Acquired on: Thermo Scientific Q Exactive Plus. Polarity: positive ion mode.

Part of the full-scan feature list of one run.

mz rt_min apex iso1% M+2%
222.112 1.26 6.7e5 - -
245.077 1.27 4.4e6 - -
140.034 1.27 4.3e6 - -
203.139 1.27 4.2e6 - -
204.087 1.27 4.1e6 - -
233.113 1.27 4.0e6 - -
123.055 1.27 4.0e6 - -
325.113 1.27 3.7e6 12 -
224.128 1.27 3.7e6 11 -
250.128 1.27 3.0e6 - -
85.028 1.27 2.8e6 - -
186.118 1.27 2.6e6 - -
87.026 1.27 2.6e6 - -
205.118 1.27 2.5e6 - -
190.107 1.27 2.5e6 - -
151.058 1.27 2.5e6 - -
286.097 1.27 2.5e6 - -
112.039 1.27 2.4e6 - -
84.081 1.27 2.4e6 - -
334.124 1.27 2.3e6 - -
262.128 1.27 2.3e6 - -
434.224 1.27 2.2e6 - -
146.092 1.27 2.2e6 - -
162.058 1.27 2.1e6 16 -
320.145 1.27 1.9e6 - -
204.123 1.27 1.8e6 - -
195.113 1.27 1.8e6 - -
97.028 1.27 1.8e6 - -
378.150 1.27 1.8e6 - -
84.044 1.27 1.8e6 - -
119.083 1.27 1.7e6 - -
187.623 1.27 1.7e6 - -
389.239 1.27 1.6e6 - -
306.129 1.27 1.6e6 - -
248.113 1.27 1.6e6 - -
111.092 1.27 1.5e6 - -
162.076 1.27 1.5e6 - -
304.150 1.27 1.5e6 - -
276.119 1.27 1.4e6 - -
348.140 1.27 1.3e6 - -
254.125 1.27 1.3e6 - -
331.161 1.27 1.3e6 - -
102.091 1.27 1.3e6 - -
301.151 1.27 1.2e6 - -
364.135 1.27 1.2e6 - -
196.060 1.27 1.1e6 - -
374.239 1.27 1.1e6 - -
181.126 1.27 1.1e6 - -
504.191 1.27 1.1e6 22 -
260.197 1.27 1.0e6 - -
176.055 1.27 1.0e6 - -
347.156 1.27 9.4e5 - -
106.049 1.27 9.3e5 - -
174.118 1.27 9.3e5 - -
263.106 1.27 9.3e5 - -
158.092 1.27 8.9e5 - -
174.076 1.27 8.8e5 - -
312.166 1.27 8.6e5 - -
151.055 1.27 8.5e5 - -
322.079 1.27 8.4e5 - -
332.145 1.27 8.4e5 - -
275.124 1.27 8.2e5 - -
384.187 1.27 8.2e5 - -
334.160 1.27 8.1e5 - -
148.097 1.27 8.1e5 - -
460.202 1.27 7.9e5 - -
414.198 1.27 7.9e5 - -
228.098 1.27 7.9e5 - -
290.134 1.27 7.8e5 - -
274.139 1.27 7.7e5 - -
128.070 1.27 7.7e5 - -
107.070 1.27 7.6e5 - -
232.129 1.27 7.3e5 - -
310.140 1.27 7.3e5 - -
201.123 1.27 7.2e5 - -
359.156 1.27 7.2e5 - -
192.597 1.27 7.1e5 - -
195.076 1.27 6.9e5 - -
186.076 1.27 6.8e5 - -
266.123 1.27 6.7e5 - -
497.197 1.27 6.6e5 - -
277.091 1.27 6.4e5 - -
258.109 1.27 6.4e5 - -
138.043 1.27 6.4e5 - -
240.086 1.27 6.3e5 - -
289.092 1.27 6.3e5 - -
164.074 1.27 6.3e5 - -
130.602 1.27 6.3e5 - -
302.134 1.27 6.2e5 - -
280.139 1.27 6.2e5 - -
131.034 1.27 6.1e5 - -
361.171 1.27 6.0e5 - -
171.076 1.27 6.0e5 - -
662.213 1.27 5.9e5 - -
278.148 1.27 5.9e5 - -
391.146 1.27 5.8e5 - -
271.081 1.27 5.8e5 - -
350.156 1.27 5.6e5 - -
125.071 1.27 5.6e5 - -
176.103 1.27 5.6e5 - -
